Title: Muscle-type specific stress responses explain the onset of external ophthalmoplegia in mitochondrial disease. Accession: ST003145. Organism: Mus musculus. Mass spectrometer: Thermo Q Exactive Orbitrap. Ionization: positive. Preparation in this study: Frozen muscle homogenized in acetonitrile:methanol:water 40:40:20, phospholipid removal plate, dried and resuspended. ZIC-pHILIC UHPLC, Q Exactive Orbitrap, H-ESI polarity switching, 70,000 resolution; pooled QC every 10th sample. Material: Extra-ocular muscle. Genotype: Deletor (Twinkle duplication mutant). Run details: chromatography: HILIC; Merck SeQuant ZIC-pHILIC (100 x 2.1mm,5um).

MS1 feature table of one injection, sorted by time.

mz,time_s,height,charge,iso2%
59.061,1092,1.3e6,-,-
58.065,1094,1.8e5,-,-
274.942,1097,7.9e4,-,-
61.040,1102,5.6e5,-,-
118.082,1102,1.1e5,-,-
58.065,1103,1.8e5,-,-
136.022,1104,4.9e5,-,-
58.065,1111,1.6e5,-,-
139.123,1113,4.2e5,-,-
143.040,1113,3.7e5,-,-
176.962,1113,9.6e4,-,-
199.990,1113,9.2e4,-,-
212.085,1113,8.3e4,-,-
59.061,1116,1.3e6,-,-
83.060,1116,6.6e5,-,-
132.077,1118,3.9e5,-,-
112.087,1123,2.0e6,-,-
148.097,1123,3.1e5,-,-
74.060,1123,2.7e5,-,-
212.104,1127,7.7e4,-,-
114.066,1130,1.9e6,-,-
139.018,1130,1.4e6,-,-
59.061,1130,1.3e6,-,-
83.061,1130,6.7e5,-,-
61.040,1131,6.0e5,-,-
136.022,1133,4.4e5,-,-
132.077,1135,3.1e5,-,-
112.087,1140,1.5e6,-,-
137.071,1141,5.1e5,-,-
136.022,1141,4.8e5,-,-
61.040,1147,5.4e5,-,-
136.022,1148,4.7e5,-,-
112.087,1150,1.5e6,-,-
58.065,1150,1.8e5,-,-
104.071,1152,1.3e6,-,-
221.017,1152,8.2e4,-,-
139.123,1153,3.7e5,-,-
139.018,1158,1.2e6,-,-
83.060,1159,5.1e5,-,-
118.083,1161,9.1e4,-,-
139.018,1162,1.2e6,-,-
212.106,1162,9.4e4,-,-
114.066,1164,1.4e6,-,-
59.061,1164,1.2e6,-,-
83.060,1164,5.0e5,-,-
104.071,1166,1.1e6,-,-
102.091,1167,4.7e5,-,-
61.040,1169,6.1e5,-,-
136.022,1171,5.0e5,-,-
139.018,1172,1.4e6,1,-
112.087,1172,1.1e6,-,-
83.060,1172,4.3e5,-,-
60.056,1172,2.0e5,-,-
58.065,1172,1.7e5,-,-
83.060,1178,4.7e5,-,-
284.197,1179,4.3e5,1,-
212.085,1179,9.8e4,-,-
114.066,1181,1.4e6,-,-
58.065,1185,1.7e5,-,-
114.066,1190,1.5e6,-,-
112.087,1190,9.3e5,-,-
136.022,1190,4.7e5,-,-
139.123,1190,3.7e5,-,-
58.065,1192,1.7e5,-,-
132.077,1193,3.0e5,-,-
74.099,1193,1.1e5,-,-
112.087,1196,8.0e5,-,-
83.060,1198,4.1e5,-,-
136.022,1201,4.9e5,-,-
104.071,1204,1.2e6,-,-
112.087,1204,7.9e5,-,-
83.060,1204,4.9e5,-,-
58.065,1204,1.7e5,-,-
212.103,1204,1.0e5,-,-
139.018,1209,1.2e6,-,-
112.087,1209,7.3e5,-,-
118.091,1209,1.1e5,-,-
118.083,1209,1.1e5,-,-
139.123,1210,3.8e5,-,-
212.106,1216,9.2e4,-,-
136.022,1218,5.1e5,-,-
83.060,1218,4.2e5,-,-
58.065,1221,1.8e5,-,-
118.082,1221,9.1e4,-,-
82.014,1222,1.3e5,-,-
214.099,1222,9.7e4,-,-
198.001,1226,1.7e5,-,-
155.982,1226,1.0e5,-,-
215.094,1226,9.6e4,-,-
58.065,1227,1.7e5,-,-
140.997,1229,9.4e4,-,-
104.071,1232,1.4e6,-,-
136.022,1232,6.0e5,-,-
143.040,1232,4.6e5,-,-
139.123,1232,4.0e5,1,-
119.040,1232,3.6e5,-,-
182.024,1232,2.1e5,1,-
166.046,1232,1.8e5,-,-
197.017,1232,1.4e5,-,-
139.123,1236,4.3e5,-,-
260.997,1236,7.7e4,-,-
124.041,1238,1.4e5,-,-
212.106,1238,8.9e4,-,-
58.065,1240,1.6e5,-,-
196.080,1241,9.6e4,-,-
231.116,1242,9.2e4,-,-
139.123,1243,3.8e5,-,-
58.065,1243,1.7e5,-,-
217.008,1243,1.0e5,-,-
139.018,1248,1.4e6,-,-
123.040,1248,1.1e6,1,-
97.991,1248,8.3e5,-,-
83.060,1248,4.0e5,-,-
137.081,1248,1.2e5,-,-
171.959,1258,1.5e5,-,-
181.031,1258,9.0e4,-,-
197.008,1259,2.2e5,1,22
212.986,1259,1.6e5,-,-
132.077,1260,3.9e5,-,-
141.051,1261,1.9e5,-,-
137.984,1261,8.0e4,-,-
139.018,1264,1.1e6,-,-
291.069,1264,8.8e4,-,-
114.066,1269,2.0e6,-,-
104.071,1269,1.4e6,-,-
112.087,1269,7.2e5,-,-
139.123,1269,3.6e5,-,-
69.045,1269,3.3e5,-,-
106.086,1269,2.3e5,-,-
143.154,1269,9.3e4,-,-
98.984,1270,1.6e5,-,-
245.175,1270,8.9e4,-,-
344.035,1271,1.7e5,-,-
331.002,1272,7.2e5,1,11
372.066,1272,2.6e5,1,93
252.997,1272,1.7e5,-,-
346.032,1272,1.7e5,-,-
286.958,1272,9.2e4,-,-
284.961,1272,8.4e4,-,-
376.060,1272,8.1e4,-,-
279.159,1273,3.4e5,1,-
251.000,1273,2.7e5,-,-
436.342,1273,1.9e5,1,-
223.097,1273,1.3e5,-,-
388.342,1273,1.2e5,-,-
163.075,1273,1.1e5,-,-
416.373,1273,8.6e4,1,-
149.023,1275,6.0e5,1,-
113.107,1275,2.6e5,-,-
115.123,1275,2.3e5,-,-
177.055,1275,1.9e5,-,-
98.984,1275,1.7e5,-,-
111.092,1275,1.7e5,-,-
174.992,1275,1.0e5,-,-
227.201,1276,7.9e4,-,-
464.373,1277,2.3e5,1,-
516.426,1277,1.6e5,1,-
419.315,1278,5.2e5,1,-
391.284,1278,3.5e5,1,-
544.457,1278,1.3e5,1,-
680.480,1279,1.1e5,1,-
156.138,1279,8.3e4,-,-
144.138,1279,7.7e4,-,-
288.253,1280,2.0e5,-,-
200.201,1280,1.2e5,-,-
294.206,1280,8.2e4,-,-
338.342,1282,1.0e6,1,3
228.232,1282,2.4e5,-,-
327.078,1282,1.3e5,1,-
239.128,1282,1.2e5,-,-
149.060,1282,9.1e4,-,-
256.263,1284,1.7e5,-,-
226.123,1284,1.7e5,-,-
366.373,1284,1.3e5,1,-
220.170,1284,1.1e5,-,-
214.126,1284,1.0e5,-,-
225.196,1285,8.2e4,-,-
122.096,1288,1.2e5,-,-
163.123,1288,8.8e4,-,-
199.189,1289,8.9e4,-,-
404.187,1290,2.2e5,1,-
198.185,1292,6.9e5,-,-
158.096,1295,5.6e5,1,-
264.124,1295,1.4e5,1,-
222.103,1296,2.6e5,1,-
104.071,1301,1.3e6,-,-
213.102,1301,1.1e5,1,-
233.111,1306,2.4e5,1,-
114.066,1308,1.7e6,-,-
104.071,1309,1.3e6,-,-
198.128,1311,2.0e5,-,-
202.180,1313,7.8e5,-,-
203.184,1319,9.5e4,-,-
193.002,1319,8.7e4,-,-
300.992,1321,2.0e5,1,18
288.150,1321,9.9e4,1,-
104.071,1323,1.2e6,-,-
82.053,1327,6.9e5,-,-
104.071,1347,1.2e6,-,-
114.066,1359,1.8e6,-,-
104.071,1360,1.2e6,-,-
82.053,1360,9.4e5,-,-
114.066,1372,1.6e6,-,-
104.071,1373,1.1e6,-,-
104.071,1382,1.1e6,-,-
114.066,1393,1.8e6,-,-
104.071,1393,1.2e6,-,-
104.071,1424,1.0e6,-,-
132.077,1425,2.3e5,-,-
104.071,1431,1.0e6,-,-
